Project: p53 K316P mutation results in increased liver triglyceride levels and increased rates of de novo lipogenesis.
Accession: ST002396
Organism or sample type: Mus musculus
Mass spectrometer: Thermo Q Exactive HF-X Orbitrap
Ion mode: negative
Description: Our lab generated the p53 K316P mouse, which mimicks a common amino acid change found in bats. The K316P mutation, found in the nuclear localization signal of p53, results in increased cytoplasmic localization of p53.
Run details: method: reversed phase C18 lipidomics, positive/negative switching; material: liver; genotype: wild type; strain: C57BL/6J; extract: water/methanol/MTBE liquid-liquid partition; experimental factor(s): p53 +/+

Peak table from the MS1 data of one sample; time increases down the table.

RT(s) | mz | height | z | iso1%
464 | 300.9914 | 1.1e5 | - | -
464 | 413.0043 | 1.1e5 | - | -
466 | 235.9261 | 1.2e5 | - | -
466 | 283.2648 | 1.1e5 | - | -
466 | 410.9886 | 8.6e4 | - | -
467 | 425.2590 | 1.2e5 | - | -
467 | 405.0165 | 1.2e5 | - | -
467 | 1075.0724 | 1.0e5 | - | -
468 | 778.5049 | 5.9e5 | 1 | 46
468 | 866.5564 | 3.5e5 | 1 | 43
468 | 782.4784 | 2.6e5 | - | -
470 | 602.4472 | 8.3e5 | 1 | 38
470 | 1800.1187 | 3.2e5 | - | -
470 | 492.9916 | 1.3e5 | - | -
470 | 532.2141 | 1.1e5 | - | -
471 | 743.4881 | 9.5e5 | 1 | 39
471 | 560.4360 | 4.5e5 | - | -
471 | 842.5568 | 3.7e5 | - | -
471 | 935.5074 | 3.0e5 | 1 | 56
471 | 818.5549 | 1.5e5 | - | -
471 | 547.0020 | 1.3e5 | - | -
471 | 356.9984 | 1.1e5 | - | -
471 | 245.0044 | 8.8e4 | - | -
471 | 292.9840 | 8.5e4 | - | -
473 | 423.0077 | 1.6e5 | - | -
473 | 782.5354 | 1.2e5 | - | -
473 | 376.9855 | 1.1e5 | - | -
474 | 861.4921 | 3.5e5 | 1 | 77
474 | 863.5055 | 3.0e5 | - | -
474 | 669.0523 | 2.0e5 | - | -
474 | 911.5066 | 1.6e5 | - | -
474 | 452.0373 | 1.6e5 | - | -
474 | 868.5686 | 1.5e5 | - | -
474 | 411.0072 | 1.3e5 | - | -
474 | 392.9978 | 1.1e5 | - | -
474 | 408.9918 | 1.0e5 | - | -
474 | 351.0070 | 1.0e5 | - | -
474 | 278.9876 | 9.0e4 | - | -
475 | 896.5465 | 7.0e5 | 1 | 43
475 | 218.7394 | 1.3e5 | - | -
475 | 382.9954 | 1.3e5 | - | -
475 | 368.9974 | 1.2e5 | - | -
475 | 267.1439 | 1.2e5 | - | -
477 | 306.9998 | 1.0e5 | - | -
478 | 257.0044 | 1.5e5 | - | -
478 | 1228.8317 | 1.2e5 | - | -
478 | 512.9979 | 1.0e5 | - | -
479 | 863.5512 | 2.7e5 | - | -
479 | 302.2052 | 1.9e5 | - | -
479 | 432.9918 | 1.4e5 | - | -
479 | 461.0047 | 1.3e5 | - | -
479 | 863.6103 | 1.3e5 | - | -
479 | 572.9985 | 1.0e5 | - | -
481 | 645.5113 | 2.6e5 | - | -
481 | 525.0177 | 1.6e5 | - | -
481 | 425.0046 | 1.2e5 | - | -
481 | 497.0961 | 1.2e5 | - | -
481 | 324.9911 | 1.1e5 | - | -
482 | 822.5310 | 1.1e6 | 1 | 48
482 | 827.4632 | 1.8e5 | - | -
482 | 380.9978 | 1.3e5 | - | -
482 | 439.0020 | 1.3e5 | - | -
482 | 284.0203 | 1.0e5 | - | -
482 | 371.0140 | 1.0e5 | - | -
484 | 837.4901 | 6.6e5 | 1 | 36
484 | 1200.8340 | 2.3e5 | - | -
484 | 281.0029 | 1.4e5 | - | -
484 | 433.0109 | 1.2e5 | - | -
484 | 350.9886 | 1.1e5 | - | -
484 | 451.0201 | 1.1e5 | - | -
485 | 804.5207 | 2.1e5 | - | -
485 | 776.4998 | 1.9e5 | - | -
485 | 415.0021 | 1.4e5 | - | -
485 | 298.9933 | 1.3e5 | - | -
485 | 416.9979 | 1.1e5 | - | -
485 | 487.0199 | 1.1e5 | - | -
485 | 551.0344 | 8.9e4 | - | -
485 | 449.0232 | 8.4e4 | - | -
486 | 447.0072 | 1.1e5 | - | -
486 | 417.0165 | 9.3e4 | - | -
488 | 780.5199 | 2.5e5 | - | -
488 | 940.5335 | 2.4e5 | - | -
488 | 418.9945 | 9.6e4 | - | -
488 | 511.0017 | 8.9e4 | - | -
489 | 812.5257 | 9.8e5 | 1 | 45
489 | 446.3771 | 4.6e5 | - | -
489 | 808.4934 | 4.5e5 | 1 | 56
489 | 905.5201 | 4.3e5 | - | -
489 | 844.5710 | 2.9e5 | - | -
489 | 876.4813 | 2.6e5 | - | -
489 | 218.7394 | 1.3e5 | - | -
489 | 385.0106 | 9.3e4 | - | -
491 | 616.4624 | 5.7e5 | - | -
491 | 901.5468 | 2.7e5 | - | -
491 | 862.6302 | 2.4e5 | - | -
491 | 387.0263 | 1.1e5 | - | -
492 | 575.4552 | 8.1e5 | - | -
492 | 863.5281 | 4.1e5 | - | -
492 | 941.5371 | 1.5e5 | - | -
492 | 216.9892 | 1.4e5 | - | -
